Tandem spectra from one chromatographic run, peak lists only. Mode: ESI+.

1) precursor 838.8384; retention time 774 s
strong (>30%): 90.977 158.964 226.951
medium (5-30%): 362.926 430.914
weak (<5%): 294.940

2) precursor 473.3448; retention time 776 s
strong (>30%): 473.345
medium (5-30%): 64.978 132.987 133.982 376.946
weak (<5%): 422.098

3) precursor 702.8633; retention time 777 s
strong (>30%): 90.977 158.964 226.951
weak (<5%): 362.926

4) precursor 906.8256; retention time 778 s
strong (>30%): 90.977 158.964 226.951
medium (5-30%): 294.939 362.926 430.914

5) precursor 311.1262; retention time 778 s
strong (>30%): 142.939 311.126
medium (5-30%): 175.034

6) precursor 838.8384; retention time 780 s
strong (>30%): 90.977 158.964 226.951
medium (5-30%): 294.939 362.926 430.913

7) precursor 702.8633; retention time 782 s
strong (>30%): 90.977 158.964 226.951
medium (5-30%): 362.925

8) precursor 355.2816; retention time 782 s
strong (>30%): 355.282
medium (5-30%): 82.945 90.977 303.312
weak (<5%): 64.978 120.917 162.828

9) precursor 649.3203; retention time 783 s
strong (>30%): 649.318
medium (5-30%): 529.369
weak (<5%): 126.096 158.158 166.799 223.849 226.952 586.384 629.004

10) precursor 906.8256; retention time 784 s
strong (>30%): 90.977 158.964 226.951
medium (5-30%): 294.939 362.926 430.913

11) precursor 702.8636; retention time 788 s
strong (>30%): 90.977 158.964 226.951
medium (5-30%): 362.926

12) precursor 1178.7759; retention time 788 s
strong (>30%): 158.964 226.951 430.914
medium (5-30%): 90.977 294.939 362.926 498.901

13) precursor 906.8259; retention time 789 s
strong (>30%): 90.977 158.964 226.951
medium (5-30%): 294.938 362.926 430.913

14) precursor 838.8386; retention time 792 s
strong (>30%): 90.977 158.964 226.951
medium (5-30%): 362.926
weak (<5%): 294.939 430.914

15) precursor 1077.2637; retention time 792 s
strong (>30%): 90.977 226.951 1077.263
medium (5-30%): 158.964 362.927 430.914
weak (<5%): 159.998 198.083 294.942 303.333 498.901

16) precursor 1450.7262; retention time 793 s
strong (>30%): 226.951 362.926 430.913
medium (5-30%): 158.964 498.899 566.888 634.875
weak (<5%): 294.940 702.861

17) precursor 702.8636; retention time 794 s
strong (>30%): 90.977 158.964 226.951
medium (5-30%): 362.926

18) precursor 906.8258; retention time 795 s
strong (>30%): 90.977 158.964 226.951
medium (5-30%): 294.938 362.926 430.913

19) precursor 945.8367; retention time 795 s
strong (>30%): 90.977 129.988 158.964 226.951 265.962
medium (5-30%): 197.975 219.025 226.972 303.335 362.926 401.940 430.909 469.922 899.357

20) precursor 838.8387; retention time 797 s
strong (>30%): 90.977 158.964 226.952
medium (5-30%): 294.939 362.926 430.914

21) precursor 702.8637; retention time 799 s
strong (>30%): 90.977 158.964 226.951
medium (5-30%): 362.927

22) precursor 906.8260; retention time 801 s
strong (>30%): 90.977 158.964 226.952
medium (5-30%): 362.926 430.913
weak (<5%): 294.939

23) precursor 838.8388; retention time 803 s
strong (>30%): 90.977 158.964 226.951
medium (5-30%): 294.939 362.926 430.914

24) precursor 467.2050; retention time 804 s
strong (>30%): 62.982 198.965 242.955 311.090 355.080 467.205
weak (<5%): 51.910

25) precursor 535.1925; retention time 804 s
strong (>30%): 198.965 355.080 467.205
medium (5-30%): 62.982 242.955 311.090
weak (<5%): 399.178

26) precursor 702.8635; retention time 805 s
strong (>30%): 90.977 158.964 226.951
weak (<5%): 362.926

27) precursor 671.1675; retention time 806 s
strong (>30%): 467.205
medium (5-30%): 62.982 198.965 242.954 311.089 355.080

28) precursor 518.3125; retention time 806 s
strong (>30%): 74.097 202.962 220.973
medium (5-30%): 57.070 71.086 333.097
weak (<5%): 445.223

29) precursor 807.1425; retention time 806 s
strong (>30%): 467.205
medium (5-30%): 198.965 242.954 311.090 355.079

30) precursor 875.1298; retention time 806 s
strong (>30%): 467.205
medium (5-30%): 198.965 242.955 311.090 355.080

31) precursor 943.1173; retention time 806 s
strong (>30%): 467.205
medium (5-30%): 198.965 242.954 311.090 355.079

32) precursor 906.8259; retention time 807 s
strong (>30%): 90.977 158.964 226.951
medium (5-30%): 294.939 362.926 430.914

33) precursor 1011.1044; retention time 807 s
strong (>30%): 467.205
medium (5-30%): 198.964 311.091 355.079 603.177
weak (<5%): 303.338

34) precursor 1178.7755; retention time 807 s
strong (>30%): 158.964 226.951 430.913
medium (5-30%): 90.977 294.939 362.926 467.206 498.900

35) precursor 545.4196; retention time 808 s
strong (>30%): 74.097
medium (5-30%): 112.856 151.152 219.008 219.029 308.321 386.862

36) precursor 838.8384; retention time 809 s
strong (>30%): 90.977 158.964 226.951
medium (5-30%): 362.926 430.914
weak (<5%): 294.938

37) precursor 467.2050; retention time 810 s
strong (>30%): 62.982 198.965 242.955 311.090 355.079 467.205
weak (<5%): 219.758

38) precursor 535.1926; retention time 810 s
strong (>30%): 198.965 355.080 467.205
medium (5-30%): 62.982 242.954 311.090

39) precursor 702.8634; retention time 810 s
strong (>30%): 90.977 158.964 226.951
weak (<5%): 362.926

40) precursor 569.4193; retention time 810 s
strong (>30%): 74.097
medium (5-30%): 57.071 90.977 158.964 160.967 161.018 216.839 226.950 303.339
weak (<5%): 228.956 250.242 327.903

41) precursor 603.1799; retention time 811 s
strong (>30%): 198.965 355.079 467.206
medium (5-30%): 62.982 242.955 303.339 311.091
weak (<5%): 63.926 79.920 344.009

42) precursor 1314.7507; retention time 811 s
strong (>30%): 226.951 362.926 430.914
medium (5-30%): 90.977 158.964 294.938 498.902 566.890

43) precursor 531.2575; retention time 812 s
strong (>30%): 531.257
medium (5-30%): 90.977 142.939 411.307
weak (<5%): 59.027 59.031 59.042 107.008 151.034 158.963 165.016 190.970 216.925 226.953 239.087 265.102 303.319 319.222 363.248 427.305 451.302 528.312

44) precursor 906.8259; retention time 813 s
strong (>30%): 90.977 158.964 226.951
medium (5-30%): 294.940 362.926 430.914

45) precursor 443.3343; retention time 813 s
strong (>30%): 443.338
medium (5-30%): 142.939 217.860 217.886 303.332
weak (<5%): 237.833 324.033

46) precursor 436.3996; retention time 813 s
strong (>30%): 74.097
medium (5-30%): 57.071 216.771 216.797
weak (<5%): 303.340 429.011

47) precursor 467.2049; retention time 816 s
strong (>30%): 198.965 242.954 311.090 355.079 467.205
medium (5-30%): 62.982 74.097 198.028

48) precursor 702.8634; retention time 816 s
strong (>30%): 90.977 158.964 226.951
weak (<5%): 362.927

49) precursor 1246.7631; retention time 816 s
strong (>30%): 158.964 226.951 430.914
medium (5-30%): 90.977 294.938 362.926 498.901 566.886

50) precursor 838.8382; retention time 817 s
strong (>30%): 90.977 158.964 226.951
medium (5-30%): 294.938 362.926 430.914

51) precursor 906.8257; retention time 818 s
strong (>30%): 90.977 158.964 226.951
medium (5-30%): 294.938 362.926 430.914

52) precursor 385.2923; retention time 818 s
strong (>30%): 385.293
medium (5-30%): 303.328
weak (<5%): 53.071 85.079 90.920 163.857 259.832 328.846

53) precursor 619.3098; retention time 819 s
strong (>30%): 619.306
medium (5-30%): 499.362
weak (<5%): 106.130 142.939 239.085 407.728 462.094 539.351 545.831

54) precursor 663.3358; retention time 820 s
strong (>30%): 663.332
medium (5-30%): 218.234 303.322 543.391
weak (<5%): 81.035 90.977 107.026 115.111 142.938 560.590

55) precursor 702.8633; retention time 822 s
strong (>30%): 90.977 158.964 226.951
weak (<5%): 362.927

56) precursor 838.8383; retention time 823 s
strong (>30%): 90.977 158.964 226.951
medium (5-30%): 294.938 362.926 430.914

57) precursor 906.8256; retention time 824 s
strong (>30%): 90.977 158.964 226.951
medium (5-30%): 294.938 362.926 430.913

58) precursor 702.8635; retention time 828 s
strong (>30%): 90.977 158.964 226.951
medium (5-30%): 362.926

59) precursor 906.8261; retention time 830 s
strong (>30%): 90.977 158.964 226.951
medium (5-30%): 294.938 362.926 430.913

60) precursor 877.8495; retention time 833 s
strong (>30%): 90.977 129.988 158.964 226.951 265.962
medium (5-30%): 62.982 98.059 121.892 197.975 233.000 303.338 362.924 401.936

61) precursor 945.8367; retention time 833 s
strong (>30%): 90.977 129.988 158.964 226.951 265.962
medium (5-30%): 86.023 197.975 362.926 389.403 401.933 469.922

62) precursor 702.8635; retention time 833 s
strong (>30%): 90.977 158.964 226.951
medium (5-30%): 362.926

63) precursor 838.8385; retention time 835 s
strong (>30%): 90.977 158.964 226.951
medium (5-30%): 294.939 362.926 430.914

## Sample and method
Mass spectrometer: Q Exactive HF
Preparation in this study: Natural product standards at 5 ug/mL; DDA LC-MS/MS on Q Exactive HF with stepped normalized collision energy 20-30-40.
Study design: Test data set of natural product standards analysed by DDA LC-MS/MS for a mass spectrometry seminar. Runs are replicate injections at one concentration with stepped collision energy.
Run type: standard
Method: DDA, stepped NCE 20-30-40, Q Exactive HF
Material: natural product standards
Dose: 5 ug/mL
Data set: CMFI Mass Spec Seminar Test Data
